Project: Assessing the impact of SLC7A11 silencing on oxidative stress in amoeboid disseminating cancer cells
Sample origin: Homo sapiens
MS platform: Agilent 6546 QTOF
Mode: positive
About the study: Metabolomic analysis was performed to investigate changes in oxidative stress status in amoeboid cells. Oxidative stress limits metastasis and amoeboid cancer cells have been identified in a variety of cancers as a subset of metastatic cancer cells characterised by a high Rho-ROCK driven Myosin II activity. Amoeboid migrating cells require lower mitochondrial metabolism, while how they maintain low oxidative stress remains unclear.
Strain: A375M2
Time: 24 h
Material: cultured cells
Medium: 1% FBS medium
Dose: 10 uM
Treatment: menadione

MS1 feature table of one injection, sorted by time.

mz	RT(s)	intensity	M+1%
741.417	7	1.2e4	51
1052.860	8	2.1e4	-
943.661	8	8.7e3	63
428.224	8	8.1e3	-
560.467	9	9.7e3	-
613.337	9	5.9e3	-
574.457	10	1.9e4	35
288.920	10	1.4e4	-
350.890	10	1.4e4	-
220.933	10	9.5e3	-
104.106	10	6.9e3	-
271.211	10	6.7e3	-
548.833	10	5.7e3	-
334.913	10	5.6e3	-
282.903	11	1.5e4	-
556.367	11	1.2e4	-
412.860	11	9.1e3	-
266.926	11	5.9e3	-
344.873	12	3.1e4	-
110.008	12	2.7e4	-
128.018	12	2.1e4	-
474.830	12	1.5e4	-
339.371	12	1.5e4	29
458.852	12	1.3e4	-
218.908	12	1.1e4	-
328.896	12	1.1e4	-
599.362	12	8.9e3	46
232.888	12	8.6e3	-
182.961	12	7.8e3	-
215.919	12	6.1e3	-
604.787	12	5.6e3	-
143.996	13	2.2e4	-
162.972	13	1.4e4	-
170.926	13	9.1e3	-
100.956	13	8.4e3	-
126.966	13	6.7e3	-
186.006	14	1.4e4	-
140.001	16	1.6e4	-
214.926	21	7.3e3	-
328.268	23	1.3e4	-
220.882	23	6.8e3	-
124.086	24	9.3e3	-
174.877	25	1.0e4	-
160.180	28	2.2e4	12
129.138	28	1.2e4	-
112.111	28	1.0e4	-
143.153	29	1.3e4	-
120.935	30	2.6e4	-
204.887	31	9.0e3	-
243.897	31	6.6e3	-
288.840	34	7.5e3	-
298.868	37	2.0e4	-
101.949	37	1.9e4	-
118.946	37	8.3e3	-
109.942	37	5.9e3	-
126.935	38	1.4e4	-
252.863	38	9.8e3	-
282.891	39	8.2e3	-
218.888	40	8.8e3	-
258.880	40	7.0e3	-
233.890	40	5.7e3	-
116.940	41	3.4e4	-
118.927	41	8.2e3	-
450.807	41	8.1e3	-
117.930	42	1.8e4	-
428.826	43	2.5e4	-
304.885	43	6.5e3	-
196.915	44	1.3e4	-
226.896	44	9.0e3	-
410.815	44	6.3e3	-
626.768	44	5.8e3	-
255.943	46	5.6e3	-
510.824	47	7.2e3	-
218.909	48	6.7e3	-
296.915	48	5.8e3	-
396.884	49	5.7e3	-
239.965	50	1.0e4	26
436.819	50	6.2e3	-
302.890	51	2.3e4	-
396.827	51	1.0e4	-
402.858	51	7.1e3	-
596.814	51	5.9e3	-
200.937	52	6.5e3	-
414.838	53	3.5e4	5
200.928	53	3.0e4	-
278.905	53	1.4e4	-
590.800	54	2.0e4	-
198.917	54	1.8e4	-
207.922	54	1.4e4	-
228.922	54	1.4e4	-
612.780	54	9.3e3	-
420.854	55	1.3e4	-
314.877	55	1.1e4	-
443.790	55	7.2e3	-
788.741	55	6.9e3	-
306.888	55	6.1e3	-
380.864	55	5.8e3	-
398.872	56	3.3e4	7
552.854	56	2.6e4	7
152.907	56	7.6e3	-
596.820	56	6.0e3	-
628.744	56	5.9e3	-
358.880	57	1.1e4	-
218.948	57	6.6e3	-
752.774	57	5.9e3	-
766.763	60	1.2e4	-
750.796	60	6.6e3	-
619.753	63	7.1e3	-
574.833	64	1.2e4	-
434.842	64	1.2e4	-
196.915	65	1.4e4	-
427.825	65	1.1e4	-
412.860	66	3.3e4	-
610.804	66	9.4e3	-
748.827	66	5.9e3	-
394.850	67	6.4e3	-
214.926	69	1.6e4	-
418.878	69	7.4e3	-
802.729	69	6.6e3	-
594.839	70	6.6e3	-
604.788	71	1.1e4	-
786.764	71	8.0e3	-
780.751	72	1.1e4	-
603.786	72	8.0e3	-
786.767	72	7.4e3	-
405.844	73	1.8e4	-
202.923	73	1.2e4	-
962.727	73	6.7e3	-
121.050	74	2.9e4	11
770.800	74	6.7e3	-
252.142	75	1.3e4	-
1122.722	75	7.1e3	-
1138.690	75	6.4e3	23
196.915	76	1.0e4	-
946.765	76	6.1e3	-
1118.685	77	5.9e3	-
126.054	78	2.0e4	12
103.955	80	5.6e3	-
904.779	81	9.0e3	-
581.807	82	2.4e4	-
1308.638	82	7.1e3	24
922.003	84	1.4e4	-
528.895	85	3.1e4	-
757.768	85	9.7e3	24
1109.694	85	9.0e3	-
918.767	86	2.8e4	-
902.800	86	2.7e4	-
704.858	86	1.7e4	9
728.817	86	1.0e4	-
904.798	86	6.0e3	-
1254.726	87	1.8e4	11
880.820	87	1.4e4	-
728.833	87	6.5e3	-
1446.654	87	5.7e3	-
198.961	88	2.1e4	-
1080.741	88	8.4e3	21
178.974	89	1.2e4	-
1270.692	89	1.1e4	14
1056.782	89	9.6e3	14
1452.669	89	9.6e3	-
933.731	89	6.7e3	-
1232.744	89	6.6e3	-
1078.763	90	2.9e4	15
1094.730	90	2.6e4	-
507.999	91	1.7e4	-
160.964	92	1.1e4	-
353.937	92	6.5e3	-
1276.706	94	1.6e4	-
1468.634	94	1.2e4	-
1430.688	94	9.8e3	20
112.954	94	7.0e3	-
1644.596	95	5.8e3	-
177.974	96	1.4e4	-
140.957	96	1.0e4	-
1080.766	96	5.7e3	-
757.773	98	5.8e3	-
748.819	101	1.8e4	-
110.939	101	1.1e4	-
551.867	101	7.0e3	-
1292.672	103	2.0e4	-
567.846	103	7.8e3	-
1474.648	104	6.0e3	-
1100.742	105	1.8e4	15
1102.722	105	5.8e3	-
1132.698	108	6.0e3	-
568.845	109	7.8e3	-
940.747	111	2.1e4	15
924.781	111	2.1e4	-
1116.709	112	2.1e4	12
1308.639	112	7.5e3	23
1490.615	117	7.0e3	-
396.895	118	3.1e4	-
1138.690	118	1.1e4	-
1298.686	118	7.3e3	28
1314.652	120	1.0e4	-
1132.677	121	1.2e4	17
392.883	121	9.1e3	-
1122.724	122	7.7e3	21
764.785	123	2.7e4	9
394.872	123	7.2e3	-
572.858	124	2.4e4	-
198.961	124	1.9e4	-
391.883	125	8.9e3	-
946.762	125	8.7e3	-
780.752	127	1.5e4	12
582.814	128	9.4e3	-
406.852	129	2.3e4	-
956.714	130	1.3e4	-
1154.656	130	7.5e3	-
372.869	131	3.4e4	-
1330.618	132	6.7e3	-
962.728	133	1.2e4	-
1160.668	134	5.7e3	-
354.858	135	6.1e3	-
588.823	138	3.5e4	-
418.877	140	1.0e4	-
594.838	141	1.0e4	-
202.923	142	1.6e4	-
978.693	142	8.2e3	-
770.801	143	9.0e3	-
984.710	143	5.9e3	-
374.930	144	5.7e3	-
214.926	147	2.0e4	-
610.805	147	1.7e4	-
786.766	149	1.3e4	-
212.878	149	1.1e4	-
196.915	150	1.5e4	-
590.802	150	6.6e3	-
808.748	152	9.1e3	-
632.786	152	6.8e3	-
102.925	153	3.5e4	-
428.827	153	3.5e4	-
116.940	153	3.5e4	-
218.938	153	1.1e4	-
444.798	153	7.0e3	-
236.898	155	2.0e4	-
410.816	155	1.1e4	-
218.888	155	6.6e3	-
414.841	155	6.1e3	-
802.731	156	8.4e3	-
118.927	156	7.8e3	-
604.789	157	1.8e4	-
230.889	157	1.4e4	-
434.843	157	1.3e4	-
246.933	157	9.0e3	-
117.930	157	6.4e3	-
394.849	158	8.3e3	-
200.928	158	6.3e3	-
626.769	159	8.0e3	-
200.899	159	6.1e3	-
440.859	159	5.9e3	-
978.706	159	5.7e3	-
218.909	160	6.6e3	-
413.849	161	6.8e3	33
418.865	162	1.0e4	-
197.923	162	1.0e4	-
109.942	162	8.9e3	-
118.946	162	8.8e3	-
414.847	162	7.6e3	-
404.859	162	6.3e3	-
305.893	162	5.8e3	-
378.874	162	5.8e3	-
356.892	163	1.9e4	21
316.879	163	7.7e3	43
748.798	163	7.2e3	-
258.915	163	6.7e3	-
217.913	163	6.4e3	42
208.907	163	6.1e3	-
572.835	164	1.5e4	40
162.919	164	1.3e4	-
418.854	164	9.1e3	-
150.941	164	6.7e3	-
496.837	164	6.6e3	45
338.881	164	5.7e3	-
770.766	164	5.6e3	-
189.934	165	1.9e4	-
297.905	165	1.8e4	51
594.806	165	1.3e4	55
378.861	165	1.2e4	-
216.950	165	1.0e4	-
244.944	165	1.0e4	-
300.875	165	7.7e3	-
239.976	165	7.6e3	-
397.372	165	7.0e3	-
112.050	165	5.7e3	-
120.953	166	2.2e4	17
309.391	166	1.4e4	-
220.921	166	1.2e4	-
407.856	166	9.5e3	66
136.061	166	7.3e3	-
289.897	166	7.3e3	-
190.933	166	7.0e3	-
300.883	166	6.7e3	39
260.895	166	6.4e3	-
465.846	166	6.0e3	-
288.898	167	1.2e4	32
418.845	167	1.1e4	-
299.885	167	8.0e3	55
408.855	167	7.5e3	72
162.925	167	6.1e3	-
100.963	168	3.2e4	14
209.924	168	3.0e4	-
200.919	168	2.4e4	43
308.890	168	1.9e4	-
309.889	168	1.7e4	37
210.425	168	1.7e4	-
104.940	168	1.1e4	-
161.926	168	7.8e3	-
150.919	168	5.7e3	-
210.923	169	1.8e4	31
111.957	169	1.7e4	-
103.943	169	1.2e4	-
201.918	169	1.2e4	29
221.955	169	1.1e4	-
298.903	169	1.1e4	-
464.846	169	9.7e3	-
102.950	169	9.4e3	-
190.435	169	9.1e3	-
102.453	169	7.6e3	-
342.878	169	7.3e3	63
160.932	169	5.9e3	-
101.953	170	1.9e4	-
111.458	170	1.8e4	-
307.940	170	1.3e4	-
115.956	170	1.1e4	-
244.910	170	1.0e4	-
143.968	170	9.7e3	-
124.961	170	9.6e3	-
221.908	170	8.8e3	-
142.922	170	7.4e3	-
238.919	170	7.3e3	-
206.893	170	7.3e3	-
343.876	170	6.8e3	53
420.838	170	6.8e3	-
145.446	170	6.7e3	-
532.821	170	6.1e3	50
319.876	170	6.0e3	-
220.909	171	2.5e4	-
130.948	171	2.2e4	-
144.945	171	2.0e4	-
243.911	171	1.4e4	-
244.412	171	9.6e3	-
419.840	171	8.3e3	57
222.906	171	8.2e3	-
286.913	171	8.0e3	-
145.944	171	7.7e3	-
119.963	171	7.6e3	-
118.974	171	7.1e3	-
122.950	171	7.0e3	-
277.898	171	6.8e3	55
131.471	171	6.4e3	-
278.899	171	6.2e3	-
259.897	171	5.8e3	-
184.959	172	3.4e4	18
183.962	172	3.0e4	-
138.972	172	2.1e4	-
266.925	172	1.8e4	31
334.888	172	1.5e4	21
282.891	172	1.3e4	15
109.962	172	1.1e4	-
111.009	172	1.0e4	-
112.005	172	1.0e4	-
139.973	172	8.2e3	-
335.889	172	7.6e3	-
336.887	172	7.4e3	-
190.898	172	6.7e3	-
309.938	172	6.3e3	-
140.969	172	6.0e3	-
450.865	172	6.0e3	-
222.924	172	5.9e3	-
222.941	173	1.0e4	-
448.867	173	7.7e3	-
334.901	173	7.2e3	-
288.909	174	9.4e3	-
310.877	174	8.2e3	-
378.866	174	7.6e3	-
356.882	174	6.0e3	-
402.875	174	5.9e3	-
446.851	175	5.8e3	-
164.919	176	2.8e4	-
272.943	176	1.4e4	-
332.872	176	1.4e4	23
400.860	176	1.2e4	-
263.144	176	1.1e4	-
310.889	176	1.0e4	33
600.280	176	8.3e3	37
362.924	176	7.4e3	-
582.269	176	7.3e3	-
468.846	177	1.1e4	-
536.833	177	7.5e3	-
672.806	177	7.2e3	-
430.910	177	7.2e3	-
740.793	177	6.0e3	-
604.821	177	5.9e3	-
808.776	177	5.8e3	-
490.840	178	2.7e4	-
422.853	178	2.4e4	-
558.827	178	1.6e4	-
302.853	178	1.6e4	-
626.814	178	1.5e4	-
